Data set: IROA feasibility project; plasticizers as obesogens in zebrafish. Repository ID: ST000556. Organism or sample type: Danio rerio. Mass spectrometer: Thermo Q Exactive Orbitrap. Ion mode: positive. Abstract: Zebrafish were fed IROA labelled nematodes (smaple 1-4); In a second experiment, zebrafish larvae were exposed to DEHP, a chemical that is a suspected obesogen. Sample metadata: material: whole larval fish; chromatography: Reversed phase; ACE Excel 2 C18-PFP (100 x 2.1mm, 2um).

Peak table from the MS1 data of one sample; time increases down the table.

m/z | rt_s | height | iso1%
125.023 | 511 | 1.5e5 | -
489.170 | 511 | 1.4e5 | 21
135.042 | 511 | 1.4e5 | -
285.521 | 511 | 1.3e5 | -
170.034 | 511 | 1.2e5 | -
738.219 | 511 | 9.5e4 | 35
136.531 | 511 | 8.9e4 | -
254.045 | 511 | 8.2e4 | -
129.509 | 511 | 7.1e4 | -
231.028 | 511 | 6.7e4 | -
292.174 | 511 | 6.7e4 | -
70.028 | 511 | 5.7e4 | -
102.063 | 511 | 5.2e4 | -
201.050 | 511 | 5.1e4 | -
511.151 | 511 | 4.8e4 | -
329.042 | 511 | 4.8e4 | -
157.061 | 511 | 4.4e4 | -
114.018 | 511 | 4.2e4 | -
135.510 | 511 | 3.9e4 | -
138.514 | 511 | 2.8e5 | -
318.049 | 511 | 1.1e5 | 10
278.060 | 511 | 8.4e4 | -
107.013 | 511 | 7.5e4 | -
108.494 | 511 | 6.5e4 | -
108.536 | 511 | 6.2e4 | -
143.106 | 511 | 6.2e4 | -
527.113 | 511 | 4.8e4 | -
331.079 | 511 | 4.5e4 | -
217.997 | 511 | 4.0e4 | -
181.084 | 511 | 4.0e4 | -
128.028 | 511 | 3.7e4 | -
354.096 | 511 | 3.6e4 | -
260.149 | 511 | 4.8e4 | -
121.019 | 511 | 4.8e4 | -
306.190 | 511 | 2.0e5 | 18
169.049 | 511 | 3.9e4 | -
340.031 | 511 | 4.0e4 | -
89.507 | 512 | 1.7e5 | -
115.075 | 512 | 1.4e5 | -
97.065 | 512 | 3.9e4 | -
329.156 | 512 | 8.6e4 | 14
299.089 | 512 | 8.0e4 | -
379.247 | 513 | 5.3e4 | 35
285.130 | 513 | 1.5e5 | 15
253.104 | 513 | 4.7e4 | -
119.001 | 513 | 4.7e4 | -
277.067 | 514 | 3.9e4 | -
139.075 | 514 | 6.1e4 | -
129.091 | 514 | 5.4e4 | -
148.052 | 514 | 2.9e5 | -
175.096 | 514 | 2.0e5 | 9
136.544 | 514 | 1.4e5 | -
73.532 | 514 | 6.4e4 | -
279.170 | 514 | 5.3e4 | 24
254.069 | 514 | 4.4e4 | -
148.553 | 514 | 4.1e4 | -
90.550 | 514 | 8.5e4 | -
235.094 | 515 | 9.7e4 | 13
213.112 | 515 | 9.6e4 | 12
269.135 | 515 | 5.7e4 | -
89.507 | 516 | 1.9e5 | -
90.507 | 516 | 6.9e4 | -
290.159 | 516 | 5.7e4 | -
70.514 | 516 | 4.5e4 | -
313.162 | 516 | 2.0e5 | 14
295.114 | 516 | 1.4e5 | 19
311.088 | 516 | 5.1e4 | -
225.111 | 517 | 3.9e4 | -
90.548 | 517 | 9.7e4 | -
265.104 | 517 | 6.7e4 | -
156.042 | 517 | 1.9e5 | -
89.507 | 518 | 1.9e5 | -
70.514 | 518 | 5.0e4 | -
363.237 | 519 | 6.2e4 | 22
168.110 | 519 | 4.0e4 | 27
123.080 | 519 | 1.2e5 | -
181.122 | 519 | 6.1e4 | -
144.031 | 519 | 4.5e4 | -
190.071 | 520 | 1.8e5 | -
287.088 | 520 | 8.9e4 | 15
355.172 | 520 | 5.2e4 | -
294.190 | 520 | 4.7e4 | -
200.101 | 520 | 4.5e4 | -
266.160 | 520 | 3.7e4 | -
89.507 | 520 | 1.8e5 | -
341.157 | 520 | 9.6e4 | -
83.517 | 520 | 7.3e4 | -
167.055 | 520 | 2.3e5 | -
177.040 | 520 | 4.1e4 | -
89.507 | 521 | 1.9e5 | -
345.131 | 521 | 6.3e4 | 15
82.022 | 521 | 1.9e5 | -
349.114 | 521 | 8.3e4 | 18
324.200 | 521 | 4.8e4 | -
313.162 | 521 | 3.9e4 | -
90.507 | 522 | 6.1e4 | -
283.115 | 522 | 2.4e5 | 17
278.159 | 522 | 9.7e4 | -
271.152 | 522 | 7.6e4 | -
146.096 | 522 | 3.6e4 | -
125.059 | 522 | 3.6e4 | -
299.089 | 522 | 7.3e4 | -
297.130 | 522 | 5.5e4 | -
130.509 | 522 | 5.0e4 | -
295.151 | 522 | 4.1e4 | -
90.507 | 523 | 7.1e4 | -
153.050 | 523 | 3.9e4 | -
139.051 | 523 | 2.5e5 | -
212.140 | 523 | 7.8e4 | -
89.507 | 523 | 1.9e5 | -
221.609 | 523 | 4.5e4 | 35
164.558 | 523 | 4.4e4 | -
363.237 | 523 | 1.8e5 | 19
73.532 | 523 | 7.5e4 | -
201.096 | 523 | 5.6e4 | 26
181.099 | 524 | 1.2e5 | 25
361.190 | 524 | 3.6e4 | 36
285.130 | 524 | 1.1e5 | 12
241.105 | 524 | 9.1e4 | -
90.521 | 524 | 8.3e4 | -
311.145 | 524 | 6.6e4 | 18
249.109 | 524 | 4.1e4 | -
245.137 | 524 | 3.9e4 | -
169.086 | 524 | 1.3e5 | 9
109.065 | 525 | 4.9e4 | -
89.060 | 525 | 1.4e5 | -
83.517 | 525 | 7.2e4 | -
155.070 | 525 | 6.9e4 | -
83.037 | 526 | 6.7e4 | -
90.550 | 526 | 6.4e4 | -
147.044 | 526 | 4.9e4 | -
341.157 | 526 | 6.5e4 | 31
208.096 | 527 | 1.7e5 | 11
171.101 | 527 | 1.5e5 | 12
111.080 | 527 | 9.4e4 | -
153.091 | 527 | 6.9e4 | -
102.062 | 527 | 6.9e4 | -
291.120 | 527 | 4.4e4 | -
166.086 | 527 | 4.0e4 | -
121.557 | 527 | 1.2e5 | -
193.083 | 527 | 8.2e4 | -
108.073 | 527 | 4.2e4 | -
194.175 | 527 | 2.2e5 | 12
188.128 | 527 | 6.8e4 | -
247.085 | 527 | 5.3e4 | -
130.086 | 527 | 5.1e4 | -
142.572 | 527 | 3.7e4 | -
130.562 | 527 | 2.4e5 | -
101.096 | 527 | 8.6e4 | -
145.122 | 527 | 4.1e4 | -
142.070 | 528 | 2.1e5 | -
89.507 | 528 | 2.0e5 | -
83.536 | 528 | 9.3e4 | -
142.123 | 528 | 7.8e4 | -
186.019 | 528 | 7.6e4 | -
97.991 | 528 | 1.6e5 | -
110.522 | 528 | 1.5e5 | -
109.022 | 528 | 1.1e5 | -
201.088 | 528 | 7.5e4 | -
83.517 | 528 | 7.1e4 | -
111.522 | 528 | 6.8e4 | -
140.055 | 528 | 6.1e4 | -
171.006 | 528 | 4.4e4 | -
90.507 | 528 | 7.5e4 | -
277.104 | 528 | 5.4e4 | -
255.121 | 528 | 5.0e4 | -
325.161 | 528 | 4.3e4 | -
99.014 | 528 | 9.1e4 | -
91.024 | 529 | 2.0e5 | -
103.031 | 529 | 9.9e4 | -
90.506 | 529 | 7.2e4 | -
217.133 | 529 | 7.0e4 | -
341.193 | 529 | 4.5e4 | -
73.532 | 530 | 7.1e4 | -
324.200 | 530 | 6.8e4 | 16
90.521 | 530 | 8.6e4 | -
183.101 | 530 | 6.4e4 | 8
345.130 | 530 | 5.2e4 | 20
313.162 | 531 | 1.7e5 | 16
230.139 | 531 | 4.1e4 | -
212.101 | 531 | 5.4e4 | -
89.507 | 531 | 1.9e5 | -
285.130 | 531 | 1.5e5 | 13
197.115 | 531 | 6.5e4 | -
102.009 | 532 | 5.0e4 | -
90.507 | 532 | 6.3e4 | -
175.133 | 532 | 3.6e4 | -
251.125 | 532 | 1.1e5 | -
211.133 | 532 | 6.9e4 | -
246.169 | 532 | 4.0e4 | -
336.201 | 532 | 4.7e4 | -
83.517 | 533 | 8.2e4 | -
202.144 | 533 | 4.9e4 | -
125.096 | 533 | 4.9e4 | -
184.133 | 533 | 3.8e4 | -
245.137 | 534 | 1.1e5 | 14
73.532 | 534 | 6.7e4 | -
171.565 | 534 | 4.3e4 | -
295.114 | 534 | 3.8e4 | -
345.152 | 535 | 7.2e4 | -
